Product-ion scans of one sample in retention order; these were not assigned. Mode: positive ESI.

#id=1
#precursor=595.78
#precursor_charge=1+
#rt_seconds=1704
# Ion m/z, I(rel)
351.37, 999
509.32, 990
579.52, 584
469.32, 454
369.33, 397
333.39, 239
510.30, 215
352.35, 196
331.23, 170
337.38, 156
271.29, 141
355.25, 136
449.27, 129
243.20, 127
244.25, 124
305.37, 119
463.28, 115
576.55, 105
561.30, 99
586.04, 94
369.52, 94
558.73, 93
560.51, 87
323.39, 86
523.26, 82
456.52, 80
559.52, 79
516.28, 78
511.34, 73
347.18, 68
497.32, 65
309.46, 65
578.20, 63
524.16, 63
303.26, 62
315.22, 60

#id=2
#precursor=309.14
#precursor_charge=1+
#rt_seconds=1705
# Ion m/z, I(rel)
291.30, 999
299.26, 876
308.87, 756
221.26, 731
299.97, 543
289.28, 393
265.26, 360
269.56, 349
289.76, 307
209.26, 290
222.51, 243
250.88, 243
262.01, 234
284.84, 210
290.26, 199
273.31, 195
282.12, 193
296.34, 189
189.13, 171
247.13, 169
161.38, 164
235.24, 156
291.98, 143
237.13, 135
306.88, 123
268.88, 120
220.12, 113
281.05, 112
266.93, 109
240.10, 107
155.25, 98
280.38, 97
199.38, 95
157.38, 92
248.38, 79
227.62, 73

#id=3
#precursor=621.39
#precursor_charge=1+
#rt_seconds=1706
# Ion m/z, I(rel)
423.22, 999
419.31, 787
565.23, 443
409.20, 370
437.30, 331
225.23, 290
424.30, 261
420.25, 205
423.42, 185
619.49, 179
603.97, 172
405.30, 161
612.41, 152
603.43, 152
602.05, 145
602.57, 143
577.42, 129
566.32, 115
567.22, 115
351.34, 114
505.47, 112
604.39, 110
438.19, 108
621.43, 107
578.56, 92
601.39, 83
375.26, 78
597.37, 75
239.11, 73
410.20, 71
221.22, 69
333.27, 67
391.20, 65
506.71, 64
510.21, 63
363.25, 59

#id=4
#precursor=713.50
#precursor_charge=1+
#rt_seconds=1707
# Ion m/z, I(rel)
463.27, 999
573.52, 825
694.46, 678
669.52, 655
695.50, 648
537.36, 580
571.47, 568
705.46, 449
525.43, 421
539.29, 421
656.51, 413
623.87, 395
676.98, 379
613.54, 364
641.34, 356
657.64, 354
572.55, 352
531.13, 350
671.37, 346
656.05, 341
559.48, 325
315.18, 324
672.58, 316
375.22, 302
675.51, 299
574.58, 283
693.55, 280
422.13, 273
622.34, 263
619.30, 245
700.76, 244
690.89, 244
711.54, 240
713.67, 240
703.03, 240
699.51, 237

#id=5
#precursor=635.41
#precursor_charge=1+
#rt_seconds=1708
# Ion m/z, I(rel)
423.28, 999
437.28, 630
581.24, 485
433.31, 464
419.26, 291
617.38, 252
225.20, 235
424.22, 215
525.23, 196
434.32, 174
239.28, 139
624.63, 138
423.53, 112
616.02, 97
604.32, 90
616.55, 88
591.43, 88
610.56, 84
618.62, 84
596.56, 84
592.51, 84
539.29, 83
363.24, 80
600.57, 80
575.56, 80
583.16, 78
611.38, 77
619.03, 75
451.28, 74
614.52, 73
593.39, 72
525.50, 72
355.02, 64
349.07, 64
529.26, 64
601.18, 58

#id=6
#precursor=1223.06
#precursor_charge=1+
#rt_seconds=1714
# Ion m/z, I(rel)
1222.93, 999
1040.12, 363
1223.17, 338
878.07, 95
1041.11, 82
1040.41, 45
716.03, 21

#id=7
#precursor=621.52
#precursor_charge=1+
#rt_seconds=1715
# Ion m/z, I(rel)
419.26, 999
423.29, 846
437.25, 659
565.24, 450
409.21, 350
424.21, 251
225.26, 246
603.47, 218
423.57, 185
604.39, 179
602.15, 163
619.48, 150
577.36, 150
601.44, 142
621.45, 130
420.28, 118
606.59, 116
351.38, 100
595.40, 99
221.24, 98
605.38, 97
611.58, 96
509.08, 96
405.22, 93
505.51, 91
239.14, 82
563.37, 82
604.87, 81
567.20, 80
593.26, 77
442.08, 77
578.37, 76
419.51, 75
421.33, 75
474.82, 71
597.71, 70

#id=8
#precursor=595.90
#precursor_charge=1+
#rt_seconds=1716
# Ion m/z, I(rel)
351.35, 999
509.28, 807
469.25, 606
369.34, 319
579.57, 288
510.31, 252
333.41, 228
337.41, 218
305.31, 162
579.12, 127
352.31, 121
331.24, 120
523.35, 113
577.56, 97
578.21, 95
347.22, 94
309.39, 92
375.23, 89
351.63, 88
259.12, 86
287.28, 84
355.43, 83
553.67, 78
470.22, 77
579.86, 75
243.16, 73
548.93, 66
338.41, 65
578.60, 63
566.73, 60
561.72, 59
576.35, 58
271.27, 57
555.28, 55
323.35, 54
586.48, 53

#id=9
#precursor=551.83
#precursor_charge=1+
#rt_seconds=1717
# Ion m/z, I(rel)
465.24, 999
425.24, 916
534.64, 702
287.20, 439
535.49, 427
466.32, 359
528.99, 328
533.23, 306
426.17, 244
508.30, 236
494.80, 204
397.78, 202
527.22, 197
461.63, 192
544.64, 182
516.69, 181
415.14, 180
278.48, 177
532.70, 175
453.33, 173
524.26, 169
491.34, 164
511.00, 162
511.65, 162
313.01, 160
538.63, 145
362.38, 127
465.45, 127
368.36, 127
533.60, 126
506.47, 125

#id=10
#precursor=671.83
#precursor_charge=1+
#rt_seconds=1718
# Ion m/z, I(rel)
655.27, 999
652.59, 702
653.95, 691
669.53, 577
654.47, 528
503.39, 468
626.13, 458
519.30, 456
659.32, 389
626.69, 363
599.31, 362
653.46, 359
348.94, 356
663.70, 356
375.21, 352
634.59, 317
573.68, 314
652.87, 309
659.96, 309
558.63, 306
431.20, 290
442.01, 287
651.81, 284
429.02, 284
624.60, 274
420.76, 269
616.60, 268
649.53, 264
331.12, 260
618.39, 259
604.37, 256
404.13, 238
646.67, 234
611.13, 231
420.24, 229
554.64, 226

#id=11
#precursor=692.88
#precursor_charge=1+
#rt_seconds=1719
# Ion m/z, I(rel)
551.57, 999
552.55, 457
551.80, 214
550.62, 114
537.57, 113
553.52, 112
552.79, 62
549.60, 53
538.56, 33
645.39, 31
537.81, 29
600.10, 24
675.50, 24
673.55, 22
539.46, 20
553.78, 19
671.88, 19
380.19, 18
520.66, 17
672.80, 16
670.90, 15
535.68, 14
623.55, 14
674.34, 14
644.24, 14
657.55, 11
669.15, 11
673.85, 11
642.63, 11
630.41, 11
682.88, 11
361.81, 10
525.49, 10
665.81, 10
626.28, 10

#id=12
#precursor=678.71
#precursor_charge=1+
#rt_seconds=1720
# Ion m/z, I(rel)
537.55, 999
538.56, 381
523.51, 100
537.77, 89
524.52, 80
506.54, 59
662.63, 55
539.53, 46
661.57, 37
538.81, 35
645.27, 31
535.44, 28
659.36, 27
634.58, 24
663.49, 23
507.57, 23
394.50, 22
650.67, 21
643.35, 20
643.84, 19
576.40, 18
553.32, 18
662.00, 17
637.56, 17
660.59, 16
625.33, 16
591.76, 16
525.40, 16
667.95, 16
622.58, 15
515.40, 15
637.99, 14
658.56, 14
339.38, 14
540.34, 14
567.44, 14

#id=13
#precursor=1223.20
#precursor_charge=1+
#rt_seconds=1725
# Ion m/z, I(rel)
1222.91, 999
1040.13, 446
1223.17, 372
878.11, 144
1041.17, 81
716.03, 54
1040.41, 41
879.15, 23
899.08, 19

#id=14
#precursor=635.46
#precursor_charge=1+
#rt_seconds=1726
# Ion m/z, I(rel)
423.27, 999
581.29, 648
437.31, 588
433.27, 510
525.16, 347
424.31, 261
617.42, 221
419.21, 212
451.32, 211
225.25, 158
434.23, 153
591.41, 135
601.75, 116
616.23, 100
600.32, 92
438.31, 92
613.26, 83
569.35, 82
618.66, 81
616.68, 80
618.94, 75
614.96, 75
626.76, 74
588.44, 74
420.20, 72
239.32, 70
566.75, 70
599.38, 69
619.54, 66
221.20, 65
525.38, 64
604.19, 63
633.53, 61
405.15, 59
469.11, 59
393.29, 59

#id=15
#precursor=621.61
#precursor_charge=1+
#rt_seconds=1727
# Ion m/z, I(rel)
419.24, 999
423.32, 974
565.22, 346
437.28, 291
409.27, 281
225.27, 222
424.31, 212
619.41, 208
602.57, 173
603.53, 171
566.30, 165
405.25, 155
621.39, 151
567.17, 147
601.57, 126
221.27, 119
420.22, 111
605.51, 110
351.37, 109
239.25, 108
604.66, 98
423.51, 91
578.45, 86
369.36, 81
561.59, 78
597.44, 77
554.36, 75
577.52, 75
486.41, 74
345.86, 74
410.26, 73
598.07, 72
596.27, 72
394.48, 71
283.09, 68
509.14, 67

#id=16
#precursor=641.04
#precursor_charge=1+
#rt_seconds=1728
# Ion m/z, I(rel)
639.46, 999
553.34, 846
513.29, 311
554.30, 260
621.36, 251
622.35, 227
375.28, 202
583.27, 149
624.14, 116
621.72, 111
617.19, 106
623.09, 97
313.37, 95
419.18, 87
288.20, 84
613.38, 77
620.26, 77
597.34, 70
567.49, 68
604.44, 68
271.32, 64
302.26, 63
555.24, 63
440.59, 62
376.11, 62
582.39, 60
629.13, 60
625.30, 59
593.70, 58
617.69, 57
522.72, 57
413.29, 56
514.34, 55
576.39, 54
308.02, 53
543.51, 51

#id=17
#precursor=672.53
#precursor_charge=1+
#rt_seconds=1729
# Ion m/z, I(rel)
670.44, 999
652.77, 573
655.40, 511
632.41, 415
653.62, 411
427.31, 395
651.12, 351
634.57, 312
666.13, 275
393.31, 273
503.32, 264
349.08, 231
654.42, 226
574.39, 224
636.60, 224
569.88, 217
597.62, 217
657.38, 214
572.80, 214
614.29, 206
560.91, 204
650.13, 202
642.57, 199
491.26, 198
658.85, 192
581.08, 191
644.74, 185
330.96, 179
554.49, 173
358.36, 166
557.08, 166
628.40, 150
653.15, 149
649.63, 145

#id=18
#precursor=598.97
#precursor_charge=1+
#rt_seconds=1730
# Ion m/z, I(rel)
351.34, 999
579.55, 422
369.35, 320
352.33, 268
337.32, 183
333.33, 162
580.57, 148
588.76, 136
355.33, 109
351.61, 102
579.81, 93
578.73, 86
370.39, 74
323.37, 68
305.39, 65
415.21, 58
581.48, 52
337.57, 48
567.45, 47
552.51, 45
341.31, 42
580.83, 39
578.04, 38
334.38, 38
577.39, 37
587.02, 37
353.22, 36
541.22, 36
299.35, 33
400.93, 33
586.14, 33
309.38, 33
558.19, 32
510.26, 31
583.66, 31
291.25, 31

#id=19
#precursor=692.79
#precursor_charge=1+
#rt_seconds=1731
# Ion m/z, I(rel)
551.56, 999
552.54, 370
551.80, 183
549.56, 166
537.57, 133
550.60, 114
553.55, 70
552.79, 65
538.62, 38
537.80, 36
520.52, 26
521.66, 23
674.57, 22
676.68, 20
675.48, 20
657.63, 19
539.43, 18
645.32, 17
553.79, 17
549.82, 16
604.78, 14
684.15, 14
677.14, 14
626.39, 13
672.01, 13
690.42, 13
662.43, 13
639.55, 13
655.00, 13
670.38, 13
659.29, 12
647.56, 12
656.67, 12
432.28, 11
646.40, 11
636.39, 10

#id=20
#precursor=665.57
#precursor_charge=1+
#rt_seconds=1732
# Ion m/z, I(rel)
647.31, 999
339.36, 710
607.42, 570
551.35, 399
523.52, 370
608.47, 283
555.29, 204
552.41, 191
475.35, 188
641.50, 180
340.33, 159
648.23, 156
495.33, 148
663.46, 148
524.53, 147
629.29, 145
339.63, 127
646.46, 100
647.58, 98
609.45, 92
628.54, 85
621.38, 80
630.40, 77
654.38, 75
553.48, 74
642.39, 73
645.43, 67
496.30, 64
648.52, 63
657.32, 60
338.25, 60
649.25, 51
492.45, 50
493.14, 50
567.42, 47
556.24, 47

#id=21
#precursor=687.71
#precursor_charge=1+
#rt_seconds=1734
# Ion m/z, I(rel)
669.40, 999
349.04, 870
533.31, 634
331.03, 490
685.50, 450
670.39, 372
667.74, 324
643.55, 237
256.99, 236
645.22, 218
665.87, 179
668.81, 178
663.01, 177
671.00, 175
668.35, 159
515.21, 149
339.18, 141
641.72, 140
651.27, 133
666.38, 133
671.92, 132
621.70, 129
652.78, 127
590.19, 123
650.61, 122
516.36, 118
663.88, 114
463.21, 102
535.21, 94
609.28, 94
589.62, 91
573.54, 90
640.33, 90
631.64, 86
652.10, 86
646.49, 85

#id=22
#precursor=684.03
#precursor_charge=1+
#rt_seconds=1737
# Ion m/z, I(rel)
597.39, 999
598.36, 628
557.24, 456
419.28, 377
665.52, 197
611.37, 175
331.21, 169
646.59, 153
666.67, 151
435.21, 145
667.55, 135
664.68, 121
661.38, 117
599.44, 116
287.17, 109
349.08, 108
558.35, 102
660.70, 99
614.31, 95
682.51, 90
375.24, 88
265.26, 86
625.40, 84
648.64, 84
664.02, 81
315.14, 79
243.31, 76
636.85, 75
612.36, 73
620.37, 72
588.62, 71
271.24, 70
616.61, 70
647.55, 68
673.33, 68
391.22, 65

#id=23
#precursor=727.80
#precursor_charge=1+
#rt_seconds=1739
# Ion m/z, I(rel)
641.40, 999
642.36, 287
463.24, 255
601.31, 190
627.46, 129
375.15, 101
669.41, 93
713.44, 93
725.48, 90
643.39, 83
585.44, 79
479.30, 74
727.61, 73
708.44, 72
628.40, 70
671.47, 69
435.23, 68
710.50, 67
709.56, 65
287.28, 59
655.41, 57
573.50, 57
684.90, 55
630.46, 55
507.28, 53
693.55, 52
682.53, 52
683.48, 52
699.26, 51
602.40, 49
480.26, 48
431.01, 46
679.64, 46
711.61, 46
574.46, 46
716.73, 44

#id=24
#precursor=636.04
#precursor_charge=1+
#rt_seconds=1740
# Ion m/z, I(rel)
423.27, 999
581.27, 920
437.28, 654
525.19, 619
433.29, 618
617.45, 258
582.29, 251
419.26, 220
424.33, 210
225.18, 174
434.35, 136
451.26, 135
553.27, 133
591.46, 131
616.60, 126
526.27, 114
221.26, 112
239.30, 105
618.49, 100
437.55, 93
600.65, 87
491.37, 86
591.84, 86
235.19, 80
438.33, 79
577.41, 78
619.00, 72
601.10, 72
581.54, 71
470.25, 67
598.59, 61
623.92, 61
576.71, 61
334.95, 60
589.65, 60
469.17, 59

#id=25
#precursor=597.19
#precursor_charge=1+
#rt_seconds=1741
# Ion m/z, I(rel)
351.38, 999
595.42, 678
579.56, 509
509.34, 394
369.32, 363
333.39, 245
352.37, 197
469.27, 168
337.35, 153
582.11, 110
331.23, 110
580.58, 92
470.30, 89
510.30, 81
511.33, 78
581.50, 76
309.26, 75
578.59, 74
578.06, 72
323.31, 71
305.40, 68
579.86, 67
595.64, 67
369.62, 66
351.72, 61
319.28, 57
334.31, 55
355.33, 52
324.25, 51
552.42, 50
463.39, 47
577.54, 45
572.77, 45
301.10, 44
243.23, 43
523.35, 43

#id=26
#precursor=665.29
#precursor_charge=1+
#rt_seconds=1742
# Ion m/z, I(rel)
339.36, 999
607.40, 513
647.29, 512
551.41, 444
523.59, 290
645.31, 193
608.40, 188
629.32, 162
475.30, 156
340.38, 155
524.57, 155
552.45, 154
663.52, 153
646.57, 114
495.34, 111
648.33, 100
619.84, 87
609.42, 84
555.23, 73
627.18, 69
654.15, 66
496.30, 55
657.48, 54
654.82, 50
337.35, 49
630.33, 45
339.70, 44
525.52, 44
555.38, 42
451.33, 42
601.32, 40
556.31, 38
628.56, 38
600.78, 37
617.75, 36
649.42, 35

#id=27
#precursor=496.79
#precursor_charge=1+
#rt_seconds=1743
# Ion m/z, I(rel)
479.53, 999
480.53, 526
422.49, 501
408.50, 205
479.79, 202
423.48, 160
478.55, 80
439.54, 64
481.46, 54
433.32, 52
409.48, 49
471.86, 38
476.97, 32
475.26, 32
309.28, 31
422.77, 30
410.73, 29
424.51, 29
440.52, 29
477.44, 28
408.98, 27
411.29, 26
480.81, 23
488.17, 21
482.32, 18
423.74, 18
399.34, 17
486.13, 17
409.66, 17
453.64, 16
362.97, 16
465.22, 14
327.27, 14
430.75, 13
463.33, 12
460.78, 12

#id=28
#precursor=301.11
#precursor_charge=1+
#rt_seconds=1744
# Ion m/z, I(rel)
289.21, 999
284.91, 908
300.78, 876
245.28, 777
240.98, 756
282.18, 727
244.30, 650
203.34, 597
243.26, 548
283.15, 544
280.01, 503
225.38, 487
255.28, 486
278.76, 473
135.38, 368
292.26, 358
191.26, 340
284.18, 324
199.13, 290
290.63, 286
271.26, 272
283.40, 272
183.13, 263
281.32, 263
184.38, 246
280.38, 225
131.28, 224
265.38, 221
235.13, 211
270.75, 189
261.88, 181
247.25, 180
267.27, 178
234.26, 166
291.13, 166
276.98, 155

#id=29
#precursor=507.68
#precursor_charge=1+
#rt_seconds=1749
# Ion m/z, I(rel)
381.24, 999
421.28, 612
490.68, 369
435.31, 222
382.21, 219
449.44, 218
259.17, 203
489.32, 200
492.26, 197
490.24, 191
493.43, 167
496.51, 165
488.69, 163
450.57, 146
497.94, 145
471.82, 142
444.20, 140
494.67, 131
422.18, 126
378.47, 122
463.47, 117
257.15, 115
243.24, 106
282.38, 103
199.20, 102
287.22, 101
491.21, 96
429.13, 91
441.20, 90
289.36, 89
264.30, 86

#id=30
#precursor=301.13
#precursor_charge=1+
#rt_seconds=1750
# Ion m/z, I(rel)
280.01, 999
246.39, 766
283.11, 629
245.07, 575
149.48, 570
281.29, 381
279.12, 375
253.25, 360
291.13, 360
173.34, 330
264.51, 292
282.04, 286
272.13, 283
229.17, 257
284.76, 255
297.26, 249
266.24, 229
109.38, 219
283.99, 205
237.50, 195
171.25, 193
243.55, 188
188.63, 182
301.18, 171
165.26, 164
287.51, 159
239.38, 156
251.13, 151
167.50, 141
240.76, 127
240.18, 126
141.12, 119
258.88, 117
277.25, 104
109.88, 100
243.96, 99

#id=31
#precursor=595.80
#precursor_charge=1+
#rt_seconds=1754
# Ion m/z, I(rel)
351.36, 999
509.30, 885
469.30, 571
579.54, 514
333.34, 423
369.40, 387
510.33, 310
337.35, 248
331.21, 180
305.36, 175
309.37, 167
351.60, 160
578.15, 145
577.36, 128
578.54, 128
581.77, 128
243.19, 124
470.36, 119
537.38, 111
352.31, 109
355.37, 107
572.57, 106
563.42, 104
287.13, 103
561.56, 99
509.57, 98
323.31, 96
573.41, 94
347.28, 85
576.32, 81
375.26, 76
555.28, 75
524.49, 72
271.13, 69
319.19, 67
369.65, 66

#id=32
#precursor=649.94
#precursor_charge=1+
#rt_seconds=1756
# Ion m/z, I(rel)
633.32, 999
437.27, 919
433.27, 605
451.33, 546
325.35, 389
447.32, 341
631.39, 310
463.33, 297
434.25, 273
438.36, 256
630.24, 243
649.55, 237
603.37, 225
632.71, 219
591.46, 215
605.43, 214
600.13, 213
604.56, 203
630.86, 190
615.47, 188
239.21, 183
433.51, 175
509.51, 169
510.54, 164
481.34, 160
612.01, 154
638.98, 142
366.45, 140
612.50, 136
450.31, 136
618.52, 133
431.31, 131
553.49, 131
514.38, 130
452.46, 129
339.40, 128

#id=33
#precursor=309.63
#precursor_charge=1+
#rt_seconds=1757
# Ion m/z, I(rel)
221.26, 999
291.30, 433
274.29, 283
248.26, 235
293.13, 212
285.04, 192
273.30, 190
197.06, 179
235.22, 169
263.21, 165
289.88, 148
275.27, 147
243.11, 138
227.38, 137
253.10, 126
190.26, 114
255.23, 110
135.28, 109
257.25, 104
287.79, 104
301.88, 103
175.14, 96
249.26, 95
246.23, 95
253.49, 94
292.08, 86
111.48, 82
288.13, 82
221.53, 79
123.63, 77
265.14, 75
250.91, 74
199.38, 73
267.92, 71
222.29, 70
191.26, 70

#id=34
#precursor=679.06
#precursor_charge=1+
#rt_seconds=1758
# Ion m/z, I(rel)
537.54, 999
538.54, 346
537.79, 157
539.53, 87
523.56, 85
506.56, 60
524.64, 58
662.47, 38
677.55, 35
538.78, 34
661.53, 25
507.65, 23
656.39, 22
645.27, 21
643.93, 18
647.49, 18
660.33, 17
642.41, 17
659.41, 16
351.18, 16
367.28, 16
641.60, 15
671.35, 15
643.08, 15
625.27, 15
660.73, 14
658.51, 14
631.47, 14
365.42, 14
656.83, 13
621.32, 13
633.44, 13
591.72, 13
576.76, 12
668.56, 12
649.41, 12

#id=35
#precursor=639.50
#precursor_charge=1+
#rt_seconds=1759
# Ion m/z, I(rel)
581.29, 999
553.35, 713
582.29, 596
554.36, 276
525.25, 261
513.28, 249
375.20, 163
621.31, 156
526.19, 146
583.29, 128
313.31, 126
301.21, 109
622.35, 82
581.51, 79
514.27, 67
567.32, 67
622.77, 64
331.21, 63
419.28, 62
347.21, 62
620.64, 61
637.47, 58
287.26, 55
271.18, 54
391.28, 52
302.22, 49
626.28, 48
603.10, 48
361.27, 47
553.65, 46
621.73, 46
600.03, 45
618.38, 44
439.32, 43
619.43, 41
595.29, 41

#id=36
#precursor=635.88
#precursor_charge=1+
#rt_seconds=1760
# Ion m/z, I(rel)
581.26, 999
525.22, 638
423.30, 627
437.26, 394
433.31, 340
419.23, 241
424.26, 137
617.49, 136
434.33, 106
582.28, 105
225.21, 100
618.21, 95
438.29, 85
526.20, 76
451.29, 68
600.97, 62
469.10, 62
618.57, 56
616.98, 52
525.38, 50
385.18, 50
612.61, 43
591.37, 43
433.55, 42
607.88, 39
420.33, 39
423.64, 39
601.19, 38
622.45, 35
425.27, 34
619.03, 33
567.01, 32
366.27, 31
239.20, 29
542.04, 29
438.58, 29

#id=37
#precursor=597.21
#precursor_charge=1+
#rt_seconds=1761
# Ion m/z, I(rel)
351.37, 999
595.40, 940
579.51, 444
369.38, 395
509.32, 311
352.35, 252
333.40, 235
469.27, 193
510.32, 187
351.59, 148
337.41, 145
305.42, 123
331.21, 117
580.58, 111
323.39, 91
355.31, 75
309.31, 66
338.27, 63
561.53, 62
347.17, 55
524.26, 52
470.25, 50
585.89, 49
538.36, 48
572.71, 47
306.35, 45
370.42, 45
587.63, 45
295.45, 42
334.38, 41
563.43, 41
523.45, 41
577.39, 40
559.53, 40
537.47, 40
471.10, 38

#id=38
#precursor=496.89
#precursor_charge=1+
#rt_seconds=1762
# Ion m/z, I(rel)
479.55, 999
422.47, 439
480.51, 419
423.44, 169
479.79, 160
408.52, 112
481.57, 75
409.45, 53
439.50, 51
478.47, 47
480.79, 39
422.78, 30
423.71, 24
477.51, 23
424.48, 22
482.12, 21
309.23, 20
463.35, 20
475.60, 16
487.26, 16
327.24, 15
410.67, 14
430.90, 14
440.54, 14
413.28, 13
362.88, 12
475.19, 12
487.80, 12
433.47, 11
466.20, 11
464.88, 11
456.76, 10
483.75, 10

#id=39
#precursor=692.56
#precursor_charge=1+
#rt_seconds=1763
# Ion m/z, I(rel)
551.58, 999
552.56, 341
549.57, 231
551.83, 148
537.55, 91
550.57, 82
538.57, 40
553.57, 40
552.86, 36
520.60, 35
690.39, 27
549.85, 26
674.14, 21
645.32, 16
600.12, 15
644.19, 14
661.50, 13
535.61, 12
537.78, 12
670.85, 10

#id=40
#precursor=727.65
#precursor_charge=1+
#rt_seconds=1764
# Ion m/z, I(rel)
641.40, 999
642.36, 302
463.30, 259
627.46, 241
671.56, 130
601.29, 130
725.60, 124
287.28, 94
660.49, 92
479.24, 87
507.37, 80
331.26, 80
573.51, 78
709.55, 75
628.54, 69
375.19, 68
727.60, 66
659.32, 65
435.23, 64
707.43, 60
683.56, 60
655.47, 59
663.58, 57
629.51, 56
602.33, 56
419.19, 52
551.55, 52
315.26, 52
682.48, 49
403.18, 49
708.35, 47
271.19, 47
670.48, 46
628.88, 46
669.67, 45
623.28, 45

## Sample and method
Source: Actinobacteria
Acquired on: amaZon ETD
Preparation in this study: 1 L cultures in IPS-2 medium extracted with EtOAc or BuOH; 100 ug analysed by LC-MS/MS on amaZon ETD ion trap.
Sample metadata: strain: CNQ796; extract: butanol; method: amaZon ETD ion trap; medium: IPS-2
Dataset: actinomycete CNQ796, CNQ027, CNP993, CNP994, CNT335, CNX449, CNX657 extracts
